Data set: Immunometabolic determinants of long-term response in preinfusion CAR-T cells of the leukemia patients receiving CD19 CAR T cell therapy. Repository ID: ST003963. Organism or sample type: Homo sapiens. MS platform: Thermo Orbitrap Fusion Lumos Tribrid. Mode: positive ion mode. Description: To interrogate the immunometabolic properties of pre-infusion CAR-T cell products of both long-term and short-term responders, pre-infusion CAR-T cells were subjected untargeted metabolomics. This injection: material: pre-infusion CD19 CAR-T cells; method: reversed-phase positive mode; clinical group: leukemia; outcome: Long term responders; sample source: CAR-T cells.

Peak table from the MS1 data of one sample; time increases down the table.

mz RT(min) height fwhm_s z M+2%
182.9853 0.04 3.5e6 6 - -
184.9857 0.04 1.9e6 2 - -
141.9586 0.05 1.7e7 10 - -
113.9636 0.05 9.7e6 6 - -
158.9613 0.05 8.4e6 10 - -
159.9691 0.05 3.2e6 11 - -
128.9507 0.05 2.3e6 4 - -
167.0554 0.11 1.7e6 33 - -
149.0449 0.12 2.6e6 32 - -
131.1178 0.13 1.9e6 5 - -
123.0553 0.18 1.6e6 10 - -
131.1178 0.20 2.1e6 4 - -
199.1693 0.23 2.1e6 46 - -
131.1178 0.27 2.1e6 5 - -
123.0553 0.28 1.8e6 5 - -
268.2455 0.34 4.3e6 50 - -
113.9636 0.35 1.9e6 3 - -
124.0523 0.37 1.9e6 10 - -
143.0815 0.37 1.8e6 49 - -
123.0553 0.40 1.9e6 9 - -
131.1178 0.43 2.6e6 11 - -
131.1178 0.50 2.4e6 8 - -
124.0523 0.51 2.2e6 6 - -
159.1128 0.51 1.7e6 48 - -
136.0617 0.53 7.4e6 49 - -
118.0862 0.54 2.3e6 43 - -
124.0523 0.62 2.3e6 12 - -
123.0553 0.63 2.1e6 17 - -
372.1018 0.67 1.8e7 50 - -
131.1178 0.74 2.5e6 9 - -
146.1652 0.75 1.7e6 6 1 -
125.9863 0.78 2.6e6 7 - -
123.0553 0.78 1.8e6 8 - -
156.0142 0.78 1.7e6 6 1 16
128.0192 0.79 4.1e7 6 1 16
110.0086 0.79 2.1e7 6 1 15
151.0353 0.79 8.8e6 6 1 16
129.0200 0.79 5.3e6 6 1 -
131.1178 0.79 2.3e6 6 - -
146.0299 0.79 2.0e6 6 1 14
105.0033 0.80 7.8e6 6 1 18
132.9981 0.80 5.0e6 6 1 15
218.9836 0.80 2.5e6 6 1 30
200.9730 0.80 2.0e6 6 - -
245.2296 0.81 1.6e6 42 - -
272.9444 0.86 8.3e6 3 1 12
408.9195 0.86 6.7e6 3 1 13
340.9319 0.86 4.9e6 3 1 12
544.8945 0.86 4.5e6 3 1 14
476.9069 0.86 4.2e6 3 1 16
204.9569 0.86 3.9e6 3 1 -
288.9218 0.86 2.3e6 3 - -
424.8962 0.86 1.7e6 3 - -
680.8692 0.86 4.5e6 3 1 19
612.8818 0.86 4.4e6 3 1 16
748.8567 0.86 4.0e6 3 1 18
816.8442 0.86 3.9e6 3 1 19
884.8312 0.86 3.6e6 3 1 -
952.8185 0.86 2.8e6 3 1 -
759.8538 0.86 1.8e6 3 - -
725.8603 0.86 1.8e6 3 1 -
691.8663 0.86 1.8e6 3 - -
793.8477 0.86 1.7e6 3 1 -
657.8729 0.86 1.7e6 3 1 -
1065.7970 0.87 1.7e6 4 - -
1179.2763 0.89 2.5e6 3 - -
702.8639 0.90 9.9e7 3 1 4
838.8382 0.90 8.5e7 4 1 5
770.8510 0.90 8.5e7 4 1 4
906.8258 0.90 5.8e7 3 1 5
974.8131 0.90 3.8e7 3 1 5
1042.8003 0.90 2.4e7 3 1 5
668.8703 0.90 2.1e7 3 1 -
736.8577 0.90 2.1e7 4 - -
804.8449 0.90 1.9e7 3 - -
872.8321 0.90 1.8e7 3 1 -
940.8193 0.90 1.7e7 3 - -
1110.7872 0.90 1.6e7 3 1 -
294.9390 0.90 1.5e7 5 - -
600.8829 0.90 1.4e7 3 1 -
1008.8064 0.90 1.3e7 3 - -
710.8509 0.90 1.3e7 3 1 -
744.8454 0.90 1.3e7 3 1 -
676.8575 0.90 1.2e7 3 - -
1076.7931 0.90 1.1e7 3 - -
812.8322 0.90 1.1e7 3 - -
778.8382 0.90 1.1e7 3 - -
846.8254 0.90 1.1e7 3 - -
642.8634 0.90 1.0e7 3 1 -
880.8197 0.90 1.0e7 3 - -
1178.7742 0.90 1.0e7 3 - -
914.8126 0.90 8.9e6 3 - -
948.8070 0.90 8.1e6 3 1 -
608.8717 0.90 8.0e6 3 - -
1144.7802 0.90 7.8e6 3 - -
1016.7941 0.90 7.3e6 3 - -
1246.7617 0.90 7.1e6 3 - -
982.7998 0.90 6.9e6 3 - -
990.7869 0.90 6.4e6 3 - -
1212.7666 0.90 6.3e6 3 - -
873.3338 0.90 6.1e6 3 - -
703.3655 0.90 6.0e6 3 - -
771.3530 0.90 5.5e6 3 - -
737.3593 0.90 5.5e6 3 - -
1314.7483 0.90 5.3e6 3 1 -
805.3469 0.90 5.3e6 3 - -
941.3211 0.90 5.3e6 3 - -
839.3401 0.90 5.3e6 3 - -
1050.7873 0.90 5.2e6 3 1 -
907.3274 0.90 4.9e6 3 - -
669.3719 0.90 4.8e6 3 2 -
1084.7810 0.90 4.8e6 3 - -
975.3146 0.90 4.6e6 3 2 -
1043.3019 0.90 4.5e6 3 2 -
1077.2954 0.90 4.5e6 3 - -
1009.3080 0.90 4.3e6 3 - -
635.3780 0.90 4.3e6 3 - -
1118.7736 0.90 4.2e6 3 1 -
1152.7679 0.90 4.2e6 3 - -
1111.2886 0.90 3.7e6 3 2 -
779.3401 0.90 3.6e6 3 - -
1220.7554 0.90 3.4e6 3 - -
1348.7413 0.90 3.3e6 3 - -
881.3210 0.90 3.2e6 3 - -
1145.2824 0.90 3.2e6 3 - -
915.3148 0.90 3.2e6 3 - -
684.8443 0.90 3.2e6 3 - -
1382.7354 0.90 3.1e6 3 - -
745.3466 0.90 2.9e6 3 2 -
820.8192 0.90 2.9e6 3 1 -
983.3015 0.90 2.8e6 2 - -
847.3268 0.90 2.8e6 3 - -
888.8066 0.90 2.7e6 3 - -
1247.2639 0.90 2.4e6 3 - -
1070.7868 0.90 2.4e6 2 - -
1017.2948 0.90 2.3e6 2 - -
1213.2691 0.90 2.3e6 3 - -
949.3084 0.90 2.3e6 3 2 -
574.8758 0.90 2.3e6 3 - -
643.3653 0.90 2.3e6 3 2 -
956.7936 0.90 2.2e6 3 - -
1416.7281 0.90 2.1e6 2 - -
1065.4626 0.90 2.1e6 3 - -
1194.7480 0.90 2.0e6 3 - -
1450.7231 0.90 2.0e6 2 - -
1088.1249 0.90 1.9e6 2 - -
174.9380 0.90 1.8e6 5 - -
1229.7536 0.90 1.8e6 2 - -
1025.7908 0.90 1.8e6 2 - -
1002.8004 0.90 1.7e6 3 - -
616.8566 0.90 1.7e6 2 - -
1076.1124 0.90 1.7e6 2 - -
1093.4490 0.90 1.7e6 2 - -
1133.4502 0.90 1.6e6 2 - -
226.9516 0.91 2.2e8 5 1 1
430.9139 0.91 1.1e8 5 1 2
634.8764 0.91 7.8e7 4 1 3
566.8888 0.91 7.4e7 3 1 4
498.9015 0.91 6.8e7 3 1 3
362.9265 0.91 6.2e7 5 1 2
158.9640 0.91 3.6e7 5 1 -
446.8879 0.91 1.6e7 4 1 9
786.8252 0.91 1.2e7 3 1 -
854.8124 0.91 1.2e7 3 - -
718.8379 0.91 1.1e7 3 1 -
582.8629 0.91 1.1e7 3 - -
378.9004 0.91 1.0e7 4 - -
514.8753 0.91 1.0e7 3 - -
650.8505 0.91 1.0e7 3 1 12
922.7997 0.91 9.7e6 3 - -
813.3339 0.91 4.3e6 3 - -
1058.7738 0.91 4.0e6 3 - -
752.8313 0.91 3.7e6 3 - -
310.9130 0.91 3.7e6 5 - -
711.3527 0.91 3.3e6 3 2 -
677.3591 0.91 3.0e6 3 - -
601.3847 0.91 2.6e6 3 2 -
467.1022 0.91 2.0e6 6 1 -
594.8368 0.92 2.6e7 2 - -
242.9255 0.92 2.4e7 5 - -
662.8242 0.92 2.3e7 2 - -
393.0834 0.92 2.1e7 6 1 17
504.8674 0.92 1.5e7 2 - -
458.8618 0.92 1.0e7 2 - -
178.2837 0.92 4.8e6 3 - -
629.8623 0.92 3.4e6 2 - -
697.8497 0.92 2.8e6 2 - -
731.8445 0.92 2.6e6 2 - -
765.8373 0.92 2.5e6 2 - -
833.8248 0.92 2.1e6 2 - -
244.9236 0.92 1.7e6 4 - -
488.8726 0.93 2.2e7 2 - -
692.8348 0.93 2.1e7 2 - -
556.8600 0.93 2.0e7 2 - -
624.8474 0.93 2.0e7 2 - -
322.8869 0.93 1.9e7 2 - -
760.8220 0.93 1.8e7 2 - -
436.8798 0.93 1.4e7 2 - -
828.8093 0.93 1.3e7 2 - -
300.9050 0.93 1.3e7 2 - -
